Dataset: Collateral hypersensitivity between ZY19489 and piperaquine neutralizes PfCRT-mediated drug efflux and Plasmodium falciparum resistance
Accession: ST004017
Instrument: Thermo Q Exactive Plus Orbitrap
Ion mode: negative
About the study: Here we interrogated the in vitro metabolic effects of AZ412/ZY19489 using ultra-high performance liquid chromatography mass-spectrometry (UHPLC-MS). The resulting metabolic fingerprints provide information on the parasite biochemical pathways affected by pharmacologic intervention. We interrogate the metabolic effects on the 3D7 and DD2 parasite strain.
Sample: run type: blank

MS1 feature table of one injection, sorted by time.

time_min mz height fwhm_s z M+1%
18.71 334.179 4.5e5 6 1 19
18.71 525.355 3.2e5 6 1 34
18.71 334.185 1.9e5 12 - -
18.71 595.397 1.6e5 5 1 28
18.71 527.370 1.3e5 6 1 32
18.71 511.375 1.2e5 6 - -
18.71 406.243 1.1e5 7 - -
18.71 491.350 1.1e5 5 - -
18.71 279.148 1.1e5 6 - -
18.71 487.350 1.1e5 4 - -
18.71 508.376 1.0e5 6 - -
18.71 475.230 8.0e4 7 - -
18.71 359.227 7.8e4 57 - -
18.71 472.340 7.6e4 5 - -
18.71 311.162 6.5e4 5 - -
18.71 356.187 6.3e4 5 - -
18.71 580.434 5.7e4 5 - -
18.71 299.170 5.6e4 12 - -
18.71 349.196 4.5e5 6 - -
18.71 403.231 3.9e5 6 1 15
18.71 606.365 3.9e5 4 1 28
18.71 307.166 3.0e5 5 1 18
18.71 361.198 2.9e5 6 - -
18.71 348.200 2.5e5 13 - -
18.71 326.215 1.7e5 6 1 20
18.71 432.219 1.6e5 6 - -
18.71 551.334 1.6e5 4 1 38
18.71 428.313 1.2e5 9 - -
18.71 526.386 1.1e5 9 - -
18.71 431.223 1.1e5 6 - -
18.71 541.386 1.1e5 5 - -
18.71 518.313 1.0e5 5 - -
18.71 369.225 1.0e5 6 - -
18.71 495.381 9.9e4 6 - -
18.71 476.226 9.7e4 6 - -
18.71 537.307 8.9e4 4 - -
18.71 567.402 8.2e4 7 - -
18.71 405.246 6.3e4 5 - -
18.71 596.429 6.3e4 5 - -
18.71 289.145 5.8e4 12 - -
18.72 343.132 2.8e5 6 1 20
18.72 534.308 1.7e5 6 1 32
18.72 581.418 9.4e4 8 - -
18.73 374.217 1.3e5 7 - -
18.73 355.297 9.2e4 27 - -
18.73 298.213 8.7e4 7 - -
18.74 415.355 2.0e5 8 - -
18.74 267.160 1.8e5 6 - -
18.74 373.220 7.4e4 6 - -
18.74 370.151 6.3e4 5 - -
18.75 298.275 4.1e5 6 - -
18.75 331.224 8.1e4 24 - -
18.75 313.250 6.7e4 27 - -
18.76 352.213 3.4e5 7 1 23
18.76 425.339 3.0e5 7 1 26
18.76 295.239 1.1e5 7 - -
18.76 410.219 7.2e4 50 - -
18.76 458.405 5.5e4 18 - -
18.77 294.244 7.6e4 8 - -
18.77 255.160 6.5e4 14 - -
18.77 374.181 6.1e4 4 - -
18.77 557.381 5.8e4 6 - -
18.78 354.193 3.7e5 5 1 20
18.78 321.182 1.5e5 6 - -
18.78 368.172 9.9e4 12 - -
18.78 266.104 8.6e4 6 - -
18.78 287.150 5.5e4 31 - -
18.79 337.287 2.3e5 6 1 20
18.79 409.344 1.3e5 13 - -
18.79 364.196 5.8e4 5 - -
18.79 342.212 5.6e4 5 - -
18.80 344.208 1.7e5 54 1 18
18.80 254.213 1.0e5 5 - -
18.80 332.164 1.0e5 22 - -
18.80 305.159 7.1e4 5 - -
18.80 320.164 5.5e4 6 - -
18.81 362.181 1.0e5 6 - -
18.81 510.363 7.3e4 13 - -
18.81 363.193 6.5e4 8 - -
18.81 510.391 5.6e4 12 - -
18.82 469.365 2.9e5 9 1 27
18.82 396.218 2.2e5 5 1 16
18.82 255.172 2.1e5 10 - -
18.82 395.222 1.6e5 6 - -
18.82 277.145 9.8e4 5 - -
18.82 339.145 8.9e4 5 - -
18.82 525.391 7.1e4 5 - -
18.82 320.182 7.1e4 6 - -
18.82 410.234 6.8e4 5 - -
18.82 319.216 6.4e4 7 - -
18.82 429.334 5.9e4 12 - -
18.82 276.054 5.9e4 13 - -
18.83 347.205 1.1e5 8 - -
18.83 369.313 9.0e4 9 - -
18.83 347.211 8.8e4 11 - -
18.85 302.161 1.3e5 6 - -
18.85 404.281 9.5e4 8 - -
18.85 370.297 6.1e4 6 - -
18.86 267.208 4.6e5 6 1 16
18.86 330.193 2.7e5 9 1 17
18.86 299.198 1.7e5 11 - -
18.86 295.155 1.4e5 6 - -
18.86 346.166 1.2e5 7 1 29
18.86 312.229 8.5e4 6 - -
18.87 284.151 4.4e5 5 1 16
18.88 294.208 2.5e5 6 1 19
18.89 428.350 2.1e5 6 1 26
18.89 334.166 1.4e5 7 - -
18.89 269.140 1.4e5 5 - -
18.89 296.223 6.5e4 8 - -
18.89 317.159 5.7e4 4 - -
18.89 308.151 5.4e4 5 - -
18.90 335.198 2.4e5 6 1 24
18.90 264.161 2.4e5 10 1 18
18.90 278.140 1.8e5 5 - -
18.90 327.266 1.7e5 6 1 20
18.90 343.224 1.4e5 46 - -
18.90 522.355 1.1e5 10 - -
18.90 352.286 1.0e5 5 - -
18.90 354.302 9.9e4 10 - -
18.90 305.187 8.8e4 16 - -
18.90 337.177 8.5e4 5 - -
18.90 291.208 7.7e4 7 - -
18.90 310.239 7.0e4 15 - -
18.90 313.166 5.9e4 8 - -
18.91 291.172 1.7e5 6 - -
18.91 411.239 1.5e5 4 - -
18.91 389.288 7.1e4 22 - -
18.91 394.976 7.0e4 5 - -
18.92 336.182 1.9e5 26 - -
18.92 338.271 1.5e5 8 - -
18.92 448.326 8.6e4 4 - -
18.92 326.217 7.4e4 12 - -
18.92 443.386 5.6e4 13 - -
18.93 325.177 1.5e5 8 - -
18.93 434.219 6.4e4 6 - -
18.94 292.177 2.9e5 6 1 17
18.94 282.148 1.5e5 6 - -
18.94 294.219 7.7e4 4 - -
18.94 358.205 6.2e4 8 - -
18.95 252.161 4.8e5 31 1 15
18.95 272.151 2.2e5 6 - -
18.95 329.282 1.2e5 6 - -
18.95 372.203 1.1e5 18 - -
18.95 473.323 1.1e5 6 - -
18.95 329.170 9.8e4 5 - -
18.95 470.324 8.2e4 6 - -
18.95 279.160 6.6e4 16 - -
18.95 359.186 6.6e4 3 - -
18.95 279.148 5.9e4 5 - -
18.96 487.339 2.8e5 4 1 25
18.96 536.371 2.0e5 6 1 31
18.96 360.182 1.3e5 8 - -
18.96 467.313 1.2e5 7 - -
18.96 543.365 1.2e5 6 - -
18.96 371.292 1.0e5 12 - -
18.96 553.386 9.3e4 5 - -
18.96 451.318 9.1e4 7 - -
18.96 360.201 7.6e4 9 - -
18.96 525.391 7.1e4 4 - -
18.96 553.350 5.5e4 4 - -
18.96 414.250 5.5e4 6 - -
18.96 365.281 5.5e4 6 - -
18.97 481.329 2.8e5 3 1 24
18.97 537.355 2.6e5 5 1 25
18.97 311.206 2.3e5 10 - -
18.97 322.164 2.1e5 5 - -
18.97 523.375 1.8e5 5 1 31
18.97 521.360 1.8e5 4 - -
18.97 366.193 1.5e5 30 - -
18.97 539.371 1.5e5 7 - -
18.97 484.340 1.3e5 5 - -
18.97 538.386 9.5e4 6 - -
18.97 374.177 9.1e4 4 - -
18.97 551.371 8.2e4 6 - -
18.97 344.172 8.2e4 5 - -
18.97 396.218 7.2e4 5 - -
18.97 374.198 6.6e4 12 - -
18.97 373.181 6.5e4 2 - -
18.97 268.228 6.2e4 6 - -
18.97 609.413 6.0e4 5 - -
18.97 550.386 6.0e4 4 - -
18.97 355.232 6.0e4 9 - -
18.97 555.366 5.8e4 3 - -
18.97 438.107 5.7e4 3 - -
18.97 464.313 5.7e4 3 - -
18.97 265.125 5.7e4 4 - -
18.97 540.365 5.5e4 3 - -
18.98 300.182 5.2e5 24 1 16
18.98 401.215 4.8e5 6 1 16
18.98 341.209 4.4e5 6 1 18
18.98 325.214 3.7e5 17 - -
18.98 280.156 3.0e5 13 - -
18.98 310.167 2.9e5 23 1 17
18.98 342.193 2.6e5 29 1 16
18.98 341.985 2.3e5 5 - -
18.98 430.204 1.6e5 5 - -
18.98 607.397 1.3e5 5 - -
18.98 429.207 1.2e5 6 - -
18.98 416.227 1.2e5 6 - -
18.98 386.218 9.0e4 17 - -
18.98 254.213 8.9e4 6 - -
18.98 519.344 8.7e4 4 - -
18.98 577.386 8.1e4 5 - -
18.98 557.381 8.1e4 3 - -
18.98 430.223 7.8e4 5 - -
18.98 473.214 7.7e4 4 - -
18.98 309.171 7.3e4 13 - -
18.98 474.210 7.1e4 5 - -
18.98 352.190 7.0e4 5 - -
18.98 481.365 6.4e4 10 - -
18.98 429.227 6.3e4 3 - -
18.98 280.211 6.0e4 6 - -
18.98 565.386 5.8e4 22 - -
18.98 358.173 5.7e4 2 - -
18.98 332.245 5.5e4 16 - -
18.98 347.205 5.5e4 8 - -
18.98 415.231 5.5e4 4 - -
18.98 356.281 5.4e4 10 - -
18.99 580.470 2.7e5 5 1 36
18.99 277.192 1.4e5 14 - -
18.99 359.170 1.2e5 5 - -
18.99 593.381 1.2e5 5 - -
18.99 592.397 8.7e4 5 - -
18.99 498.355 8.3e4 5 - -
18.99 302.234 5.5e4 9 - -
19.00 257.187 4.9e5 7 1 15
19.00 350.234 2.2e5 6 - -
19.00 388.271 8.3e4 5 - -
19.00 554.381 8.3e4 6 - -
19.00 540.402 7.2e4 8 - -
19.00 271.155 7.1e4 23 - -
19.01 392.209 2.1e5 7 1 24
19.01 293.164 1.7e5 6 - -
19.01 331.180 1.6e5 12 - -
19.01 404.300 7.9e4 13 - -
19.01 384.312 6.4e4 8 - -
19.01 314.153 6.4e4 3 - -
19.02 566.454 1.4e5 6 1 36
19.02 292.156 1.3e5 44 - -
19.02 271.203 1.3e5 22 - -
19.02 636.496 1.2e5 5 - -
19.02 420.276 1.1e5 4 - -
19.02 352.250 8.4e4 12 - -
19.02 422.292 6.3e4 6 - -
19.02 423.287 6.0e4 13 - -
19.02 297.171 5.9e4 21 - -
19.02 333.177 5.6e4 9 - -
19.03 301.213 4.9e5 6 1 20
19.03 316.908 2.6e5 5 - -
19.03 412.271 2.0e5 11 1 21
19.03 320.902 1.5e5 5 - -
19.03 376.177 1.3e5 6 - -
19.03 383.292 1.2e5 6 - -
19.03 372.276 1.1e5 8 - -
19.03 427.354 1.0e5 14 - -
19.03 434.310 9.5e4 10 - -
19.03 342.265 7.9e4 5 - -
19.03 297.183 7.4e4 8 - -
19.03 596.428 7.1e4 5 - -
19.03 624.569 5.3e4 3 - -
19.04 308.187 3.5e5 32 1 20
19.04 318.905 3.5e5 5 - -
19.04 406.243 8.0e4 10 - -
19.04 526.386 6.2e4 14 - -
19.04 277.169 6.0e4 3 - -
19.04 346.179 5.3e4 5 - -
19.04 370.224 4.0e5 6 1 23
19.04 429.297 2.1e5 6 1 24
19.04 441.334 1.1e5 6 - -
19.04 309.255 7.8e4 5 - -
19.04 535.448 6.3e4 3 - -
19.05 299.234 4.1e5 7 1 19
19.05 393.349 4.1e5 6 1 24
19.05 303.193 3.5e5 6 1 15
19.05 424.355 9.0e4 8 - -
19.05 387.250 7.5e4 43 - -
19.05 396.295 7.4e4 7 - -
19.05 398.219 7.1e4 31 - -
19.05 317.201 6.3e4 4 - -
19.06 328.177 2.7e5 8 - -
19.06 424.307 2.1e5 6 1 30
19.06 579.402 1.4e5 11 1 31
19.06 581.418 1.1e5 6 - -
19.06 483.381 1.0e5 7 - -
19.06 292.203 6.0e4 5 - -
19.06 289.177 5.4e4 3 - -
19.07 382.308 2.3e5 5 1 26
19.07 388.246 2.3e5 9 - -
19.07 299.150 7.8e4 6 - -
19.07 470.397 7.3e4 6 - -
19.07 279.172 6.4e4 41 - -
19.07 426.342 5.9e4 5 - -
19.08 509.360 3.2e5 6 1 31
19.08 401.339 2.7e5 8 1 27
19.08 461.182 1.8e5 5 - -
19.08 360.293 1.0e5 12 - -
19.08 493.365 1.0e5 6 - -
19.08 442.318 9.9e4 6 - -
19.08 264.034 7.4e4 53 - -
19.08 265.192 7.3e4 21 - -
19.08 265.030 5.8e4 16 - -
19.08 411.360 5.7e4 21 - -
19.09 565.423 2.4e5 5 1 41
19.09 353.318 2.2e5 7 - -
19.09 524.371 1.8e5 5 - -
19.09 471.381 1.7e5 8 1 29
19.09 347.181 1.5e5 5 - -
19.09 413.339 1.5e5 9 - -
19.09 277.145 1.3e5 5 - -
19.09 387.323 1.1e5 6 - -
19.09 426.323 1.1e5 5 - -
19.09 345.203 9.9e4 8 - -
19.09 443.386 7.5e4 7 - -
19.09 361.243 6.1e4 10 - -
19.09 362.235 5.9e4 6 - -
19.09 468.381 5.6e4 6 - -
19.09 567.475 5.5e4 3 - -
19.10 293.187 2.8e5 8 1 20
19.10 387.236 1.8e5 6 - -
19.10 369.981 1.6e5 5 - -
19.10 315.182 1.1e5 6 - -
19.10 386.328 9.4e4 6 - -
19.10 372.259 6.9e4 6 - -
19.11 638.954 7.4e4 3 - -
19.11 365.208 7.1e4 51 - -
19.11 317.209 6.6e4 12 - -
19.11 371.219 6.5e4 39 - -
19.12 388.233 3.9e5 6 1 20
19.12 281.187 2.8e5 14 - -
19.12 283.155 1.8e5 5 - -
19.12 262.145 1.5e5 7 - -
19.12 310.276 1.3e5 8 - -
19.12 269.140 1.3e5 8 - -
19.12 384.195 1.3e5 9 - -
19.12 497.396 1.2e5 7 - -
19.12 347.211 1.0e5 6 - -
19.12 336.195 9.9e4 12 - -
19.12 370.308 6.5e4 3 - -
19.12 840.164 5.8e4 3 - -
19.12 414.371 5.7e4 4 - -
19.12 260.045 5.6e4 14 - -
19.12 383.219 5.5e4 36 - -
19.13 327.229 3.8e5 12 1 20
19.13 469.365 2.8e5 7 1 28
19.13 309.182 1.7e5 7 - -
19.13 409.344 1.6e5 6 - -
19.13 376.234 1.6e5 6 - -
19.13 291.185 1.5e5 13 - -
19.13 340.286 1.4e5 8 - -
19.13 352.190 7.0e4 4 - -
19.13 349.286 6.8e4 4 - -
19.13 388.197 6.3e4 5 - -
19.13 329.176 5.8e4 3 - -
19.14 255.208 3.0e5 16 1 15
19.14 329.209 1.1e5 23 - -
19.14 352.286 9.9e4 5 - -
19.15 458.405 5.7e4 5 - -
19.17 525.391 2.9e5 5 1 27
19.17 324.181 2.8e5 17 - -
19.17 511.375 2.1e5 5 1 27
19.17 308.260 2.0e5 6 - -
19.17 251.213 2.0e5 5 - -
19.17 393.240 1.6e5 28 - -
19.17 304.169 1.5e5 11 - -
19.17 360.259 1.3e5 9 - -
19.17 422.365 1.3e5 5 - -
19.17 345.195 1.2e5 5 - -
19.17 376.193 1.1e5 5 - -
19.17 527.407 1.1e5 5 - -
19.17 322.275 1.1e5 6 - -
19.17 540.402 9.3e4 5 - -
19.17 552.402 9.2e4 6 - -
19.17 420.200 8.5e4 3 - -
19.17 361.214 8.4e4 38 - -
19.17 369.248 8.2e4 21 - -
19.17 419.204 8.2e4 5 - -
19.17 362.229 8.0e4 5 - -
19.17 495.381 7.2e4 26 - -
19.17 304.213 7.1e4 4 - -
19.17 402.206 7.1e4 12 - -
19.17 276.054 6.5e4 22 - -
19.17 483.344 6.5e4 11 - -
19.17 298.222 6.4e4 12 - -
19.17 457.365 5.8e4 10 - -
19.17 314.217 5.6e4 11 - -
19.18 335.211 4.2e5 6 1 13
19.18 291.172 3.5e5 5 - -
19.18 250.218 2.3e5 5 - -
19.18 345.240 1.7e5 11 - -
19.18 469.329 1.6e5 6 - -
19.18 368.208 1.5e5 48 - -
19.18 278.153 1.3e5 5 - -
19.18 267.172 1.2e5 10 - -
19.18 357.313 1.2e5 11 - -
19.18 541.386 1.2e5 6 - -
19.18 482.386 1.1e5 5 - -
19.18 542.418 1.1e5 4 - -
19.18 498.392 9.7e4 5 - -
19.18 375.197 8.9e4 4 - -
